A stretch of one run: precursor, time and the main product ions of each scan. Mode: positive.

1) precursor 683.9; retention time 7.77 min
idx	ProductMz	I(rel) [%]
1	238.3	3
2	298.6	4
3	325.0	4
4	354.7	12
5	357.9	3
6	358.5	38
7	428.7	100
8	446.3	4
9	684.0	4

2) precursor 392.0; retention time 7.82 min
idx	ProductMz	I(rel) [%]
1	112.6	7
2	148.9	81
3	166.7	37
4	259.4	14
5	260.4	52
6	277.8	4
7	278.6	100

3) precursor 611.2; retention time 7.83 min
idx	ProductMz	I(rel) [%]
1	238.5	8
2	284.6	11
3	285.7	9
4	298.6	7
5	354.8	63
6	355.7	100
7	371.5	11
8	372.4	5
9	577.7	5
10	593.4	7

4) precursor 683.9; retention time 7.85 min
idx	ProductMz	I(rel) [%]
1	238.0	6
2	284.7	9
3	335.5	6
4	354.8	5
5	357.2	5
6	358.5	37
7	428.8	100
8	444.2	6
9	557.4	6
10	628.6	5

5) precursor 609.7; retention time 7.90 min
idx	ProductMz	I(rel) [%]
1	354.7	100
2	372.1	5
3	450.9	9
4	496.9	12
5	514.9	5
6	515.6	9
7	564.4	7
8	565.4	11
9	576.4	14
10	588.2	21

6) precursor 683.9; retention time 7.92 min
idx	ProductMz	I(rel) [%]
1	284.6	5
2	354.8	13
3	357.6	5
4	358.4	46
5	428.8	100

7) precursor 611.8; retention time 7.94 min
idx	ProductMz	I(rel) [%]
1	284.9	5
2	298.7	12
3	299.6	7
4	354.8	80
5	355.8	100
6	371.1	9
7	372.2	6
8	387.2	7
9	577.8	9
10	593.7	26

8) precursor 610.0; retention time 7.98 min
idx	ProductMz	I(rel) [%]
1	284.5	13
2	298.3	7
3	354.8	100
4	370.7	7
5	372.3	8
6	488.4	6
7	576.6	4
8	610.0	9

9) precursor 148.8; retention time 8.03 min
idx	ProductMz	I(rel) [%]
1	85.8	16
2	99.9	4
3	100.7	11
4	119.8	2
5	120.7	2
6	121.9	3
7	129.8	4
8	131.7	4
9	134.6	3
10	148.9	100

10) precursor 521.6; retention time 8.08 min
idx	ProductMz	I(rel) [%]
1	221.4	14
2	351.0	16
3	394.9	11
4	395.5	73
5	409.0	18
6	409.7	100
7	489.8	12
8	504.2	17
9	515.1	14
10	521.8	30

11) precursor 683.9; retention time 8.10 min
idx	ProductMz	I(rel) [%]
1	284.7	4
2	298.5	3
3	354.8	12
4	357.7	4
5	358.4	34
6	428.8	100
7	444.7	3

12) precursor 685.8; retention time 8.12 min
idx	ProductMz	I(rel) [%]
1	354.8	7
2	355.7	10
3	356.7	4
4	358.4	21
5	359.5	18
6	360.5	6
7	428.8	64
8	429.8	100
9	430.8	24
10	667.7	5

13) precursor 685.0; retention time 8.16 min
idx	ProductMz	I(rel) [%]
1	354.8	15
2	355.8	4
3	358.0	4
4	358.6	23
5	359.5	11
6	428.7	100
7	429.8	44
8	666.6	5

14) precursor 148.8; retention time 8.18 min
idx	ProductMz	I(rel) [%]
1	85.8	16
2	100.4	16
3	108.7	3
4	121.8	6
5	129.8	3
6	130.6	10
7	131.9	2
8	134.8	2
9	147.2	2
10	148.9	100

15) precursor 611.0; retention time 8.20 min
idx	ProductMz	I(rel) [%]
1	238.4	10
2	284.6	12
3	297.9	9
4	354.8	73
5	355.7	100
6	489.1	8
7	497.6	7
8	592.3	7
9	595.6	7
10	610.9	29

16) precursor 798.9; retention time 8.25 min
idx	ProductMz	I(rel) [%]
1	366.7	33
2	441.9	26
3	589.5	25
4	665.8	27
5	715.7	25
6	737.2	29
7	738.1	68
8	767.2	27
9	780.5	51
10	799.0	100

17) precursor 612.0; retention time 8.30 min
idx	ProductMz	I(rel) [%]
1	298.4	13
2	299.5	9
3	300.5	15
4	354.8	35
5	355.8	35
6	356.8	100
7	388.6	10
8	416.8	11
9	578.5	11
10	612.0	16

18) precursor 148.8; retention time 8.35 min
idx	ProductMz	I(rel) [%]
1	85.7	15
2	99.9	2
3	100.7	8
4	106.9	2
5	116.6	3
6	120.6	3
7	121.8	5
8	130.7	3
9	134.8	4
10	148.9	100

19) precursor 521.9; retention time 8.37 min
idx	ProductMz	I(rel) [%]
1	228.8	8
2	351.2	18
3	393.6	13
4	395.5	37
5	409.6	100
6	461.8	8
7	476.0	13
8	503.1	10
9	503.9	8
10	522.2	15

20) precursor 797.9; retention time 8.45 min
idx	ProductMz	I(rel) [%]
1	442.7	93
2	524.8	27
3	576.8	27
4	659.0	36
5	687.1	28
6	691.8	47
7	737.7	88
8	761.0	26
9	778.9	68
10	797.9	100

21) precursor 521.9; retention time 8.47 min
idx	ProductMz	I(rel) [%]
1	297.3	9
2	351.1	6
3	365.4	7
4	395.6	55
5	408.5	10
6	409.6	100
7	461.6	14
8	473.8	10
9	493.8	7
10	522.1	16

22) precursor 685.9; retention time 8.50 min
idx	ProductMz	I(rel) [%]
1	284.5	4
2	354.8	11
3	355.9	11
4	358.5	23
5	359.4	13
6	360.5	7
7	428.8	77
8	429.8	100
9	430.8	39
10	667.5	4

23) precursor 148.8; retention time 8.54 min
idx	ProductMz	I(rel) [%]
1	85.8	6
2	100.5	3
3	107.6	4
4	120.9	8
5	121.8	3
6	129.8	6
7	130.7	3
8	131.8	2
9	134.7	3
10	148.9	100

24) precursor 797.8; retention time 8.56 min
idx	ProductMz	I(rel) [%]
1	575.1	55
2	589.2	57
3	605.2	40
4	681.8	87
5	737.9	83
6	744.9	41
7	759.3	72
8	765.2	59
9	766.0	57
10	798.0	100

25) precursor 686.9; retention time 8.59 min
idx	ProductMz	I(rel) [%]
1	354.7	9
2	356.0	8
3	356.9	9
4	358.3	9
5	359.4	11
6	360.4	12
7	428.8	35
8	429.8	44
9	430.8	100
10	668.6	8

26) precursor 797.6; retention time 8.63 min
idx	ProductMz	I(rel) [%]
1	355.1	21
2	589.6	39
3	651.9	28
4	653.2	23
5	669.1	26
6	737.9	60
7	750.8	33
8	764.5	27
9	787.6	37
10	797.3	100

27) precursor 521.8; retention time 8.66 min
idx	ProductMz	I(rel) [%]
1	297.7	6
2	333.6	11
3	349.4	8
4	351.1	9
5	395.6	59
6	408.7	24
7	409.6	100
8	484.8	7
9	503.0	9
10	521.8	20

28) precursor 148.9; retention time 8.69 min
idx	ProductMz	I(rel) [%]
1	84.9	1
2	85.8	8
3	100.7	7
4	105.0	1
5	119.3	1
6	120.9	3
7	130.0	3
8	130.7	3
9	134.4	2
10	148.9	100

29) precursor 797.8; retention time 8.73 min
idx	ProductMz	I(rel) [%]
1	444.1	47
2	511.2	27
3	589.9	100
4	669.0	49
5	686.5	59
6	721.8	68
7	737.1	38
8	738.0	46
9	751.0	35
10	798.1	42

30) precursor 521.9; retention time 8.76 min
idx	ProductMz	I(rel) [%]
1	297.3	5
2	300.8	8
3	333.7	7
4	351.1	8
5	378.0	6
6	394.6	8
7	395.5	60
8	409.7	100
9	459.4	5
10	521.8	9

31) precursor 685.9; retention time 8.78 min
idx	ProductMz	I(rel) [%]
1	354.8	8
2	355.9	14
3	358.4	25
4	359.5	16
5	360.4	13
6	428.8	55
7	429.8	100
8	430.8	44
9	444.7	4
10	445.9	4

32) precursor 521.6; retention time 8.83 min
idx	ProductMz	I(rel) [%]
1	298.0	13
2	350.5	13
3	351.3	30
4	394.5	15
5	395.5	76
6	408.8	23
7	409.7	100
8	477.1	13
9	512.9	13
10	521.8	20

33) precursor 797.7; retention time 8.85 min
idx	ProductMz	I(rel) [%]
1	515.9	26
2	578.0	35
3	588.7	25
4	652.5	38
5	664.6	59
6	722.1	67
7	737.8	100
8	768.6	59
9	769.7	28
10	796.1	60

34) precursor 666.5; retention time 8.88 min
idx	ProductMz	I(rel) [%]
1	443.1	79
2	504.0	54
3	553.9	77
4	560.7	70
5	564.4	30
6	581.1	100
7	594.6	31
8	605.8	41
9	630.7	32
10	654.3	43

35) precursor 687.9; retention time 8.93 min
idx	ProductMz	I(rel) [%]
1	357.7	7
2	360.0	17
3	428.8	24
4	429.8	38
5	430.7	100
6	431.8	69
7	447.8	7
8	503.8	7
9	669.5	8
10	687.9	7

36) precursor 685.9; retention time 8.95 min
idx	ProductMz	I(rel) [%]
1	354.8	10
2	355.8	10
3	357.9	7
4	358.6	19
5	359.6	18
6	360.5	15
7	428.7	91
8	429.8	100
9	430.8	44
10	667.7	5

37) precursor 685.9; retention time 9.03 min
idx	ProductMz	I(rel) [%]
1	354.8	10
2	355.9	7
3	358.4	24
4	359.5	18
5	360.5	6
6	428.8	61
7	429.8	100
8	430.8	32
9	444.8	7
10	667.5	6

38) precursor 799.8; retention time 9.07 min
idx	ProductMz	I(rel) [%]
1	515.7	54
2	516.7	74
3	584.9	52
4	590.7	80
5	684.2	50
6	738.9	96
7	739.9	69
8	754.9	57
9	767.7	100
10	800.0	68

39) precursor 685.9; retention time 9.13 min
idx	ProductMz	I(rel) [%]
1	354.9	7
2	355.7	10
3	356.9	4
4	358.5	18
5	359.5	14
6	360.5	9
7	428.8	57
8	429.8	100
9	430.8	29
10	445.7	4

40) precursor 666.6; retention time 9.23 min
idx	ProductMz	I(rel) [%]
1	369.9	64
2	446.3	26
3	510.3	43
4	592.2	25
5	594.5	94
6	616.6	41
7	621.9	29
8	647.9	29
9	654.0	30
10	667.0	100

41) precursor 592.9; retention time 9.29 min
idx	ProductMz	I(rel) [%]
1	298.3	73
2	327.5	39
3	453.8	32
4	479.9	56
5	480.8	35
6	563.0	44
7	564.5	77
8	574.7	100
9	577.5	48
10	580.4	31

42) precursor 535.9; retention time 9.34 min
idx	ProductMz	I(rel) [%]
1	298.5	100
2	347.6	18
3	409.4	45
4	422.3	18
5	423.7	40
6	502.7	80
7	518.1	28
8	518.7	60
9	531.2	16
10	536.0	32

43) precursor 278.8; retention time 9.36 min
idx	ProductMz	I(rel) [%]
1	148.9	38
2	166.5	86
3	180.6	8
4	204.4	31
5	209.7	16
6	220.7	13
7	233.0	14
8	260.0	13
9	260.9	18
10	278.8	100

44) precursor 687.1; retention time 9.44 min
idx	ProductMz	I(rel) [%]
1	356.7	11
2	358.3	25
3	359.5	12
4	360.4	26
5	361.5	18
6	428.7	35
7	429.8	68
8	430.7	100
9	431.8	87
10	687.1	13

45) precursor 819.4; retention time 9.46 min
idx	ProductMz	I(rel) [%]
1	228.7	48
2	638.8	100
3	702.2	49
4	710.5	39
5	712.0	42
6	730.6	29
7	735.6	48
8	786.3	23
9	801.4	65
10	819.2	20

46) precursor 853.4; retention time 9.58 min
idx	ProductMz	I(rel) [%]
1	511.0	83
2	659.6	55
3	662.2	59
4	706.9	100
5	723.8	47
6	738.3	49
7	792.7	43
8	834.6	92
9	841.5	54
10	853.4	44

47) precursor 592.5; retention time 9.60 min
idx	ProductMz	I(rel) [%]
1	359.7	23
2	443.9	71
3	463.9	68
4	497.7	26
5	505.6	77
6	512.0	87
7	525.4	23
8	534.5	44
9	556.2	100
10	576.5	71

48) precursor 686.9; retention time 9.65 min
idx	ProductMz	I(rel) [%]
1	354.8	6
2	356.8	10
3	358.6	13
4	359.5	8
5	360.6	15
6	428.8	32
7	429.8	39
8	430.7	100
9	431.8	20
10	446.7	5

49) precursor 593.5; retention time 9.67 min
idx	ProductMz	I(rel) [%]
1	404.5	19
2	430.8	12
3	466.4	17
4	476.4	39
5	479.3	16
6	544.0	100
7	551.5	53
8	570.3	28
9	570.9	16
10	574.8	25

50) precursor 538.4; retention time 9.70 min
idx	ProductMz	I(rel) [%]
1	298.5	26
2	299.6	12
3	300.6	25
4	424.4	5
5	503.8	4
6	504.7	38
7	520.6	100

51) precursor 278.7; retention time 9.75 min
idx	ProductMz	I(rel) [%]
1	148.8	42
2	166.7	51
3	204.4	50
4	249.6	20
5	259.7	11
6	260.7	26
7	263.4	15
8	274.2	14
9	277.2	12
10	278.9	100

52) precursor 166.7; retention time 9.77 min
idx	ProductMz	I(rel) [%]
1	97.8	7
2	119.9	64
3	120.9	23
4	138.0	8
5	138.9	9
6	147.3	6
7	148.7	51
8	149.8	8
9	165.2	10
10	166.8	100

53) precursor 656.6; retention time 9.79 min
idx	ProductMz	I(rel) [%]
1	506.1	19
2	514.1	30
3	524.4	60
4	531.9	33
5	550.5	100
6	564.9	41
7	595.4	39
8	606.8	29
9	612.0	40
10	647.3	78

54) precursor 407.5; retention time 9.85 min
idx	ProductMz	I(rel) [%]
1	260.4	43
2	264.0	43
3	283.7	36
4	311.4	54
5	350.8	45
6	371.4	31
7	376.3	78
8	381.0	43
9	388.9	100
10	394.3	38

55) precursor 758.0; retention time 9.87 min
idx	ProductMz	I(rel) [%]
1	266.7	7
2	282.5	9
3	298.4	100
4	312.7	3
5	354.7	8
6	358.4	33
7	414.8	8
8	428.7	40
9	502.7	53

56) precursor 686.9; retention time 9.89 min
idx	ProductMz	I(rel) [%]
1	354.8	7
2	355.9	4
3	356.8	14
4	358.5	14
5	359.6	10
6	360.4	16
7	428.7	42
8	429.8	37
9	430.8	100
10	431.8	18

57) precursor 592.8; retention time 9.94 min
idx	ProductMz	I(rel) [%]
1	367.3	36
2	421.3	19
3	465.5	43
4	485.7	18
5	520.9	25
6	523.3	22
7	538.1	53
8	573.8	89
9	576.7	31
10	586.8	100

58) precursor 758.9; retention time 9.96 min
idx	ProductMz	I(rel) [%]
1	282.6	12
2	298.4	100
3	299.5	24
4	358.5	38
5	359.4	9
6	428.8	50
7	429.8	12
8	502.7	84
9	503.7	15
10	740.7	11

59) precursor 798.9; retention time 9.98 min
idx	ProductMz	I(rel) [%]
1	515.7	65
2	589.8	59
3	590.9	69
4	639.5	43
5	722.8	51
6	738.1	100
7	761.7	28
8	765.8	31
9	781.0	65
10	799.3	85

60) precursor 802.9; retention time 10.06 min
idx	ProductMz	I(rel) [%]
1	429.5	18
2	450.5	45
3	564.8	40
4	569.1	23
5	649.0	62
6	754.7	29
7	770.6	22
8	784.3	50
9	785.2	100
10	802.8	52

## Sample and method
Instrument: LCQ Advantage
Preparation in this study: Culture extracts fractionated into seven fractions (A-G), each run in triplicate; LC-MS/MS on an LCQ Advantage ion trap.
Treatment: taurolithocholic acid (TLCA)
Run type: medium control
Project: Biofilm inhibitor taurolithocholic acid alters colony morphology, specialized metabolism, and virulence of Pseudomonas aeruginosa
Tags: Bile acids, biofilms, taurolithocholic acid
Repository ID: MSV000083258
